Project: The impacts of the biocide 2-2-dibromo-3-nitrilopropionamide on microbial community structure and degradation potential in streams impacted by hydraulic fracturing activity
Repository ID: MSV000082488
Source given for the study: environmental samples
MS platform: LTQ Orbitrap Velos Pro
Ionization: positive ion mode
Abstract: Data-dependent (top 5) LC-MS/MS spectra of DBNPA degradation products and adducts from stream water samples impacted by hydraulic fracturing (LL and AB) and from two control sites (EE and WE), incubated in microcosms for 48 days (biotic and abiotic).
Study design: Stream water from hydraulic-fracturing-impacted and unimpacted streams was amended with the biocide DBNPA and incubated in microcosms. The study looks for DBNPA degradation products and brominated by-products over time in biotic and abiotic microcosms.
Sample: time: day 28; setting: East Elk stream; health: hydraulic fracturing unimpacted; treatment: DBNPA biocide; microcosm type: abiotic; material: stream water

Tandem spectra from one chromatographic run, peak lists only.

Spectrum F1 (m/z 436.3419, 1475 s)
134.0900, 61; 169.8383, 62; 201.1605, 68; 262.2151, 74; 322.9158, 113; 324.9139, 123; 336.2268, 71; 337.2318, 172; 389.8538, 83; 391.2844, 1000

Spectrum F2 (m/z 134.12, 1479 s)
50.8978, 55; 54.0661, 60; 63.0464, 53; 72.0807, 300; 103.9637, 59; 104.8952, 65; 106.0850, 55; 108.8915, 71; 116.1070, 1000; 120.0235, 162

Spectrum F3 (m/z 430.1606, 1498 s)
208.9531, 150; 210.9498, 59; 318.9222, 477; 319.9267, 57; 320.9192, 845; 341.0187, 54; 342.0177, 148; 368.0765, 86; 385.1030, 1000; 413.0768, 60

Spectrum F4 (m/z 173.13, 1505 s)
86.0840, 66; 87.0916, 52; 111.0442, 263; 114.0914, 110; 120.0238, 166; 126.9714, 88; 142.9663, 79; 155.0703, 1000; 155.1176, 118; 156.1019, 54

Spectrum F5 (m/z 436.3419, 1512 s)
227.1938, 38; 281.8051, 43; 322.9162, 97; 324.9135, 74; 336.2290, 52; 337.2304, 141; 337.9720, 114; 391.2842, 1000; 406.4636, 39; 418.3261, 70

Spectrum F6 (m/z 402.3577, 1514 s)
196.9690, 58; 202.1074, 65; 223.2542, 60; 271.8878, 58; 357.0709, 195; 366.7520, 59; 384.0432, 63; 384.0715, 409; 384.1688, 69; 384.7658, 1000

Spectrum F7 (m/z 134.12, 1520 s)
54.0665, 61; 72.0807, 344; 73.9678, 55; 80.0760, 57; 80.9053, 56; 116.1070, 1000; 120.0236, 143; 123.9436, 53; 126.9881, 67

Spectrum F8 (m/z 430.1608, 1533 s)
120.0237, 76; 208.9531, 92; 210.9497, 40; 318.9219, 203; 320.9192, 401; 331.7971, 52; 368.0768, 83; 385.1029, 1000; 385.2068, 148; 413.0774, 70

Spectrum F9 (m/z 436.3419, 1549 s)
120.0237, 84; 227.1959, 79; 322.9165, 113; 324.9124, 104; 336.2278, 57; 337.2318, 200; 337.9736, 72; 338.8829, 60; 391.2845, 1000; 418.3244, 84

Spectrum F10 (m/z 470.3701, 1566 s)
209.1650, 151; 210.1489, 107; 244.2021, 184; 336.2281, 154; 337.2122, 157; 343.3069, 262; 435.3332, 342; 452.3597, 323; 453.3438, 1000; 470.3701, 427

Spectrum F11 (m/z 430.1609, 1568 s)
208.9534, 119; 210.9505, 81; 318.9224, 381; 319.9250, 80; 320.9192, 763; 342.0181, 167; 368.0765, 104; 385.1031, 1000; 385.2069, 347; 413.0765, 83

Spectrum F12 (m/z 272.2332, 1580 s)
119.9746, 82; 120.0238, 130; 122.0072, 60; 201.9736, 68; 212.0845, 65; 226.9278, 428; 227.1479, 104; 254.9309, 65; 255.1704, 1000; 267.2077, 65

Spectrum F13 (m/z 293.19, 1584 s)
123.1169, 59; 193.1386, 1000; 202.1074, 243; 206.1461, 52; 234.1776, 57; 243.1464, 52; 259.9067, 22; 264.9797, 25; 274.9307, 83

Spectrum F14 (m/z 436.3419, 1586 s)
120.0238, 115; 226.1913, 127; 227.1951, 98; 322.9170, 164; 324.9134, 203; 336.2286, 157; 337.2313, 354; 337.9740, 118; 391.2843, 1000; 418.3248, 223

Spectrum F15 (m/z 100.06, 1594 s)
50.9327, 53; 72.0682, 1000; 72.0808, 160; 72.9171, 50; 97.1296, 55

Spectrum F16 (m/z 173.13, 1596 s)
66.8998, 61; 111.0441, 175; 114.0911, 90; 120.0236, 117; 126.9716, 187; 142.9664, 114; 143.8450, 70; 155.0703, 1000; 155.1177, 168; 156.1019, 73

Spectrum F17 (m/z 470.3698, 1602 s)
209.1649, 157; 244.2020, 218; 336.2281, 154; 337.2122, 195; 343.3067, 285; 354.2385, 106; 435.3330, 349; 452.3596, 331; 453.3437, 1000; 470.3701, 383

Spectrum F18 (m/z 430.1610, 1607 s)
208.9533, 137; 210.9505, 82; 318.9222, 425; 319.9255, 73; 320.9190, 720; 342.0180, 147; 368.0779, 74; 385.1031, 1000; 385.2068, 106; 413.0757, 122

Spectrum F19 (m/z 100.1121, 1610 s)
50.9051, 57; 53.9746, 56; 64.0557, 72; 67.0878, 62; 70.0335, 57; 72.0231, 52; 72.0681, 1000; 72.9023, 70; 81.0426, 59

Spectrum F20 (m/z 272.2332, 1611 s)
120.0237, 165; 136.0058, 65; 142.0796, 60; 152.8694, 58; 188.9320, 60; 226.9275, 373; 227.1479, 114; 244.9374, 143; 254.9312, 77; 255.1702, 1000

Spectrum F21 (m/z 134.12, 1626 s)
63.9904, 46; 64.0082, 46; 69.9905, 44; 71.0183, 44; 72.0807, 267; 74.9632, 44; 104.1167, 55; 116.1070, 1000; 116.8658, 45; 120.0235, 113

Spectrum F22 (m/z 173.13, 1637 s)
86.0837, 75; 111.0440, 284; 114.0913, 147; 120.0237, 170; 126.9711, 108; 136.0057, 57; 142.9663, 131; 155.0703, 1000; 155.1175, 163; 156.1021, 69

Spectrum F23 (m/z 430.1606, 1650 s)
120.0237, 63; 208.9531, 248; 210.9503, 86; 318.9221, 530; 319.9263, 88; 320.9193, 1000; 342.0178, 98; 368.0764, 99; 385.1031, 740; 413.0767, 158

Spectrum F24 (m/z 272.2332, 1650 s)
120.0236, 130; 136.0052, 45; 166.8414, 37; 171.1254, 62; 201.9739, 52; 226.9277, 303; 244.9376, 62; 255.1703, 1000; 256.0210, 54; 258.1684, 58

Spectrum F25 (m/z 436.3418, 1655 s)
120.0235, 87; 226.1918, 84; 227.1944, 95; 322.9164, 160; 324.9128, 139; 336.2285, 158; 337.2318, 393; 337.9714, 98; 391.2843, 1000; 418.3257, 137

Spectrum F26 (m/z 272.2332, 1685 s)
66.8995, 46; 105.8581, 47; 115.8559, 42; 120.0237, 186; 151.1379, 43; 163.8790, 42; 205.0679, 42; 226.9276, 182; 246.8353, 45; 255.1703, 1000

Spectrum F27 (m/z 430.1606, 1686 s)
120.0238, 61; 208.9531, 166; 210.9500, 80; 318.9221, 400; 319.9247, 58; 320.9192, 796; 342.0171, 166; 368.0771, 98; 385.1030, 1000; 413.0772, 95

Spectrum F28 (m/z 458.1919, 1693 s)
120.0238, 118; 343.3066, 1000; 344.3102, 202; 350.0653, 175; 421.3170, 338; 422.3197, 146; 439.3277, 623; 440.1238, 88; 440.3312, 224; 441.3161, 92

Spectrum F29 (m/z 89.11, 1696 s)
60.0150, 51; 70.0650, 106; 71.0685, 164; 72.0807, 1000

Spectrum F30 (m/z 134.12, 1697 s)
57.0588, 43; 72.0807, 376; 106.0080, 60; 116.1070, 1000; 120.0235, 141

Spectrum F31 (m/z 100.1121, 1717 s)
59.9658, 50; 72.0681, 1000; 73.9537, 55; 83.9211, 54; 88.9858, 57; 94.9085, 51; 96.0744, 58

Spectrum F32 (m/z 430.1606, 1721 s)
120.0239, 64; 208.9532, 141; 210.9506, 82; 318.9220, 299; 319.9248, 63; 320.9192, 592; 342.0177, 79; 368.0761, 72; 385.1029, 1000; 413.0773, 132

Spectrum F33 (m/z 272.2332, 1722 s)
77.9390, 42; 96.9333, 42; 106.9070, 46; 120.0235, 206; 164.8962, 46; 201.9736, 66; 226.9272, 137; 254.9309, 65; 255.1703, 1000; 263.1843, 73

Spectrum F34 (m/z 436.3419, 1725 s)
120.0235, 119; 209.1643, 165; 226.1915, 327; 227.1949, 241; 324.9146, 168; 336.2281, 509; 337.2314, 723; 337.9721, 199; 391.2843, 1000; 418.3250, 311

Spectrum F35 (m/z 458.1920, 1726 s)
120.0238, 69; 323.1965, 152; 343.3066, 1000; 344.3102, 233; 350.0663, 141; 421.3175, 345; 422.3227, 64; 439.3279, 646; 440.1263, 100; 440.3302, 194

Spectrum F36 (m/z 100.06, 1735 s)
60.9404, 61; 68.9288, 58; 72.0681, 1000; 73.0827, 81; 79.9886, 54; 89.9992, 59; 94.0886, 66

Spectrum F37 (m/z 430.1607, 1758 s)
120.0234, 44; 208.9532, 132; 318.9222, 383; 319.9258, 98; 320.9192, 670; 342.0185, 62; 368.0759, 92; 385.1030, 1000; 385.2092, 40; 413.0770, 167

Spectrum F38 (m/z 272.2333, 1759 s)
100.8889, 57; 120.0236, 111; 136.0057, 80; 142.8647, 60; 201.9748, 88; 226.9278, 252; 244.2039, 66; 244.9364, 57; 255.1702, 1000; 265.0592, 60

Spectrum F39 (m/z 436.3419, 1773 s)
209.1648, 155; 210.1489, 145; 226.1916, 293; 227.1950, 246; 322.9159, 143; 336.2280, 583; 337.2317, 1000; 337.9728, 123; 391.2843, 359; 418.3257, 373

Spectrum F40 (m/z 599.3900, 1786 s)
184.1700, 172; 216.1235, 513; 217.1269, 182; 298.2021, 610; 299.2055, 448; 302.1969, 199; 386.2740, 176; 468.3521, 290; 499.3025, 444; 500.3057, 1000

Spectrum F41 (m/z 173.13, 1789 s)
68.9759, 64; 111.0439, 220; 114.0916, 114; 118.8707, 56; 120.0234, 92; 126.9718, 110; 142.9664, 134; 155.0703, 1000; 155.1177, 185; 156.0573, 60

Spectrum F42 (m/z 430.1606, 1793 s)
120.0233, 45; 208.9536, 56; 318.9222, 223; 319.9254, 46; 320.9193, 374; 342.0183, 137; 368.0762, 110; 385.1031, 1000; 385.2064, 56; 413.0767, 129

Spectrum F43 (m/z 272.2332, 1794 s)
120.0238, 121; 136.0057, 87; 209.1650, 216; 226.9277, 176; 227.1757, 80; 230.1386, 104; 240.1234, 260; 250.1543, 904; 254.9306, 77; 255.1703, 1000

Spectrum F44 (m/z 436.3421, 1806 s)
209.1651, 181; 210.1487, 179; 226.1915, 435; 227.1948, 243; 324.9128, 107; 336.2283, 530; 337.2317, 1000; 391.2843, 909; 417.3217, 134; 418.3254, 448

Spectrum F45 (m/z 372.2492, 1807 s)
227.1754, 36; 245.1860, 43; 327.2010, 22; 336.2281, 55; 337.2121, 410; 354.2388, 1000; 355.2229, 776

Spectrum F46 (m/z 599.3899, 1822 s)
216.1231, 700; 217.1264, 237; 298.2014, 326; 299.2046, 217; 302.1963, 345; 459.2704, 172; 467.3481, 257; 468.3512, 298; 499.3012, 642; 500.3047, 1000

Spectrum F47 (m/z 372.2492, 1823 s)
228.1783, 20; 246.1893, 41; 337.2306, 48; 338.2155, 378; 355.2419, 1000; 356.2262, 818

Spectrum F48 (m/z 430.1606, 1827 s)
208.9527, 34; 318.9224, 104; 319.9247, 56; 320.9193, 190; 342.0181, 62; 368.0764, 93; 385.1031, 1000; 385.2061, 42; 412.2452, 41; 413.0767, 93

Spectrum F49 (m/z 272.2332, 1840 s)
120.0236, 127; 153.0786, 86; 165.1020, 89; 201.9729, 103; 226.9277, 138; 231.9967, 95; 240.1234, 103; 250.1545, 445; 255.1703, 1000; 256.0201, 78

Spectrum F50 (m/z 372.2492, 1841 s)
227.1754, 36; 244.2020, 22; 245.1860, 50; 336.2280, 62; 337.2121, 447; 354.2388, 1000; 355.2228, 778

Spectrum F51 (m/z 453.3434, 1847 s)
209.1649, 275; 210.1488, 58; 210.1681, 51; 226.1914, 86; 336.2281, 165; 337.2315, 60; 417.3223, 46; 435.3331, 766; 436.3364, 1000; 453.3437, 60

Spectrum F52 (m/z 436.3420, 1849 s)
209.1649, 156; 210.1684, 128; 226.1914, 318; 227.1947, 293; 322.9162, 145; 324.9130, 145; 336.2281, 590; 337.2314, 1000; 391.2848, 132; 418.3260, 385

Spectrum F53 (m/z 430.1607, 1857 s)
208.9529, 66; 318.9222, 174; 319.9250, 37; 320.9194, 270; 342.0184, 37; 368.0760, 75; 385.1030, 1000; 385.2050, 28; 385.2416, 53; 413.0765, 133

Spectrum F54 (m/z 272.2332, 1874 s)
153.0787, 267; 165.1023, 260; 201.1026, 133; 202.9577, 161; 229.9811, 106; 231.9970, 410; 244.2023, 113; 250.1544, 219; 254.1862, 169; 255.1703, 1000

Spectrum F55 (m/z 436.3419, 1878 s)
209.1649, 220; 210.1490, 146; 210.1679, 128; 226.1915, 492; 227.1948, 330; 336.2281, 778; 337.2316, 1000; 391.2838, 97; 417.3230, 140; 418.3259, 475

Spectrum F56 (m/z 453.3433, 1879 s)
209.1650, 384; 210.1489, 73; 210.1682, 67; 226.1914, 106; 336.2281, 226; 337.2314, 70; 417.3224, 59; 435.3332, 1000; 436.3365, 795; 453.3435, 63

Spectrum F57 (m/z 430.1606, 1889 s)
208.9532, 42; 318.9221, 140; 320.9193, 244; 342.0181, 33; 368.0761, 83; 385.1031, 1000; 385.2040, 38; 385.2414, 30; 395.0657, 39; 413.0768, 181

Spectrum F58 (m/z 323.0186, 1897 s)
251.0339, 152; 295.0237, 185; 304.0241, 1000; 305.0275, 310; 306.0760, 29; 323.0186, 908

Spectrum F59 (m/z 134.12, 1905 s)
72.0807, 375; 80.9427, 27; 109.0536, 29; 116.1070, 1000; 120.0235, 151

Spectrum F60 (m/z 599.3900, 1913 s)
216.1236, 945; 298.2021, 1000; 299.2054, 528; 302.1968, 493; 385.2705, 974; 386.2741, 774; 416.2288, 800; 417.2320, 546; 467.3491, 723; 468.3523, 814
